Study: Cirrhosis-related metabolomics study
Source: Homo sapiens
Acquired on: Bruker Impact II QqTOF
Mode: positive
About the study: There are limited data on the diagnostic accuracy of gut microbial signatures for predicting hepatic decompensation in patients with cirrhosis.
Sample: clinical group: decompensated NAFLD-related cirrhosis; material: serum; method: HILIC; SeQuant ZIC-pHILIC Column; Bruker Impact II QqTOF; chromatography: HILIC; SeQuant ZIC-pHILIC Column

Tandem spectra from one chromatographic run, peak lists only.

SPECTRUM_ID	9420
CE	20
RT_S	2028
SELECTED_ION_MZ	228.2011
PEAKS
[95.0889 100]

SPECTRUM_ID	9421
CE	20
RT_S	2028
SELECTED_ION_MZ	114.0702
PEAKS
[70.0682 91]
[114.0701 100]

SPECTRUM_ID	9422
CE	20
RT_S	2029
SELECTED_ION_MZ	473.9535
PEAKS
[464.9637 100]

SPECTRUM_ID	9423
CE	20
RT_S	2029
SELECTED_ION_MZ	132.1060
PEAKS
[86.1000 100]

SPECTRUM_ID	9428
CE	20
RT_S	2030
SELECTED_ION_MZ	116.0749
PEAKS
[70.0678 38]
[72.0841 100]
[114.0701 24]

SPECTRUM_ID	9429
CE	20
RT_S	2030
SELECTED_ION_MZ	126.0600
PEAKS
[108.0480 100]

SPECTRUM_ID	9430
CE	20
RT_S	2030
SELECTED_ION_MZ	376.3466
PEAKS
[341.3135 100]

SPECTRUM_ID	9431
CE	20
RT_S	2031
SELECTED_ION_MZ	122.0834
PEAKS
[122.1000 100]

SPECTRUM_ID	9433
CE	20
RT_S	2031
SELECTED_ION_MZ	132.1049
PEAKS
[86.0992 100]

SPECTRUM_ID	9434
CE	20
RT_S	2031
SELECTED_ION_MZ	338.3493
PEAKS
[90.0585 100]
[338.3486 96]

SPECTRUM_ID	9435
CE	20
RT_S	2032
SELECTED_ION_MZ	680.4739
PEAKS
[607.4050 20]
[608.4081 12]
[663.4644 100]
[664.4650 44]
[665.4702 10]

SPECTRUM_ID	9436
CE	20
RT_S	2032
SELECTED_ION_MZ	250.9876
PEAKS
[196.9709 65]
[223.9816 100]
[241.9934 72]

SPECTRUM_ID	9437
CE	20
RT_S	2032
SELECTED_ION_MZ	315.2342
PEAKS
[91.0581 100]
[193.1273 37]
[315.2385 65]

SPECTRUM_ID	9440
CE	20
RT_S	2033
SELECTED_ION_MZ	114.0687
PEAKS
[70.0684 92]
[114.0701 100]

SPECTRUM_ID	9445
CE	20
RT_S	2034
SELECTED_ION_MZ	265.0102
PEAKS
[196.9697 15]
[223.9829 52]
[241.9930 54]
[250.9935 100]
[251.9886 26]

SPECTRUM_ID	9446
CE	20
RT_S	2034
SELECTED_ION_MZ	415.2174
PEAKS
[119.0898 100]

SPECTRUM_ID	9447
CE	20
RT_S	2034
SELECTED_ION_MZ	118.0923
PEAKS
[72.0838 100]

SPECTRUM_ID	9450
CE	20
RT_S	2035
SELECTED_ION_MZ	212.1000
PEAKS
[212.1009 100]

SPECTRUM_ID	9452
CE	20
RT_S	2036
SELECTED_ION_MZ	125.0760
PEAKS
[125.0754 100]

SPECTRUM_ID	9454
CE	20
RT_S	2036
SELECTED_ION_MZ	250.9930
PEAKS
[196.9706 57]
[223.9820 83]
[241.9923 100]
[250.9954 51]

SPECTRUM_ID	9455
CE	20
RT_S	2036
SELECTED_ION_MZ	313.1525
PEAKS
[91.0584 100]
[149.0274 28]
[311.2074 26]

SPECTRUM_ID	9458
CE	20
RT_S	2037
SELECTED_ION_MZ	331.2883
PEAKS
[91.0573 100]
[149.0285 27]

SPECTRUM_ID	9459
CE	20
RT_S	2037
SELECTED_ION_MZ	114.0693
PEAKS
[70.0678 86]
[114.0706 100]

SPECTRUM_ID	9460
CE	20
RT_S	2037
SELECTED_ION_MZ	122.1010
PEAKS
[122.1002 100]

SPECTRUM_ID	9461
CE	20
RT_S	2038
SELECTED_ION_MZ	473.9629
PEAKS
[464.9665 100]
[473.9685 82]

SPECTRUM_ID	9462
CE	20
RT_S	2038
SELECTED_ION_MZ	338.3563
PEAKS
[90.0595 100]

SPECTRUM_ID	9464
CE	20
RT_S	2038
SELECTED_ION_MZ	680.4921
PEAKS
[607.4035 20]
[608.4095 9]
[663.4626 100]
[664.4664 53]
[665.4656 9]

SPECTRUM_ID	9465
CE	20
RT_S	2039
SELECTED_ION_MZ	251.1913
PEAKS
[196.9707 76]
[223.9829 97]
[241.9945 100]

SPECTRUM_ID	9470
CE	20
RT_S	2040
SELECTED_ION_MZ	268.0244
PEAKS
[98.9880 12]
[223.9815 63]
[241.9930 47]
[250.9933 100]
[251.9892 24]

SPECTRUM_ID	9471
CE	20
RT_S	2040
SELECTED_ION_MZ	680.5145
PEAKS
[607.3998 18]
[663.4637 100]
[664.4657 52]
[665.4710 11]

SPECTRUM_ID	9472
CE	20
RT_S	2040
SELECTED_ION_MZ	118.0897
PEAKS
[72.0843 100]

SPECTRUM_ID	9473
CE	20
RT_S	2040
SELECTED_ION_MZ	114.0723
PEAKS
[70.0682 77]
[114.0702 100]

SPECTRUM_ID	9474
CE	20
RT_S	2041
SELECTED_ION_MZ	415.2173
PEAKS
[119.0898 100]

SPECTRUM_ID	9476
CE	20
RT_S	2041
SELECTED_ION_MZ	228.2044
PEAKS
[81.0734 100]
[95.0897 98]
[97.1041 66]
[109.1056 97]

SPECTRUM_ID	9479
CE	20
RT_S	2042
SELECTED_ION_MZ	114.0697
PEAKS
[70.0680 86]
[114.0704 100]

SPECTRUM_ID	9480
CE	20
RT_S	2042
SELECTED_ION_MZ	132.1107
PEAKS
[86.1003 100]
[89.0746 25]

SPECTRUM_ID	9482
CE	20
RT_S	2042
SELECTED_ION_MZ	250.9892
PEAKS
[196.9714 51]
[223.9821 100]
[241.9945 79]

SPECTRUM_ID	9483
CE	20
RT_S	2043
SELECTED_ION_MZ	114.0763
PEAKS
[70.0680 100]

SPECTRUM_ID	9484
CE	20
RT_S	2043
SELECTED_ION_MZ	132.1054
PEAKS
[86.0997 100]

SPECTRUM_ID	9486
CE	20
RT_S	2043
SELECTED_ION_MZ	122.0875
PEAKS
[122.1008 100]

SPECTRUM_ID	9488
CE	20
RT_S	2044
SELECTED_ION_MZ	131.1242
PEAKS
[86.1002 100]
[89.0748 47]
[131.1218 31]

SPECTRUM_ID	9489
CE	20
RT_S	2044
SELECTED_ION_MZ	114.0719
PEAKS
[70.0680 61]
[114.0700 100]

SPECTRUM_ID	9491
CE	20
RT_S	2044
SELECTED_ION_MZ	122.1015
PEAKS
[122.1009 100]

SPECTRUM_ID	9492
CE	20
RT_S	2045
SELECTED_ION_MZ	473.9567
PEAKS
[464.9673 100]

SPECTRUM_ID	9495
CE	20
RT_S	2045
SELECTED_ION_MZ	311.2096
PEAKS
[91.0582 100]
[149.0280 42]
[311.2077 60]

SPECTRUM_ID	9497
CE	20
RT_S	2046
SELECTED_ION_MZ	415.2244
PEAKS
[119.0894 100]

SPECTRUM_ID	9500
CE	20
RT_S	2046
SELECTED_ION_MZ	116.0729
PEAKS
[70.0684 25]
[72.0843 100]

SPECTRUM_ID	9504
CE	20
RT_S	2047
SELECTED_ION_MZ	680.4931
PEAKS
[607.4016 18]
[663.4626 100]
[664.4672 55]
[665.4800 9]

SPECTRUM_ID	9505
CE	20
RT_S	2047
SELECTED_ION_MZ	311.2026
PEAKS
[91.0576 100]
[149.0279 26]

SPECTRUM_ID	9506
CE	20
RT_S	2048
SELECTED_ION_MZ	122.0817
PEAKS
[122.1016 100]

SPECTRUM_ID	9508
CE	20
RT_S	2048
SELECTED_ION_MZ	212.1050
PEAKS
[212.1007 100]

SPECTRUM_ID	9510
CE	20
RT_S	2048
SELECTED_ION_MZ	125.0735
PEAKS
[84.0478 83]
[125.0746 100]

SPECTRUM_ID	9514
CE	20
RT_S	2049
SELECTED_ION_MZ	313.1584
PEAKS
[91.0580 100]
[311.2072 31]

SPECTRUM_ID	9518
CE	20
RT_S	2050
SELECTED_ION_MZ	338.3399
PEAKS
[90.0583 100]

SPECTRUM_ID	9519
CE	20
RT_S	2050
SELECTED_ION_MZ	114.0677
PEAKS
[70.0679 64]
[114.0700 100]

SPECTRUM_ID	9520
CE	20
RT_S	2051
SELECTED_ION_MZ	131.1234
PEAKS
[86.0998 100]
[131.1215 35]

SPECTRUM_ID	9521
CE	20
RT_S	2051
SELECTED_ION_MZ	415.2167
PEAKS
[119.0898 100]

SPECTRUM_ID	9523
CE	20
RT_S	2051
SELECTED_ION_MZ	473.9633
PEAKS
[473.9638 100]

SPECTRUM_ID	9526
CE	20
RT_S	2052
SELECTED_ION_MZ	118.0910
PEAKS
[72.0841 100]

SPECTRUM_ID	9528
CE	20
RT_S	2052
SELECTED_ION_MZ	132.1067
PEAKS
[86.0998 100]
[89.0744 27]
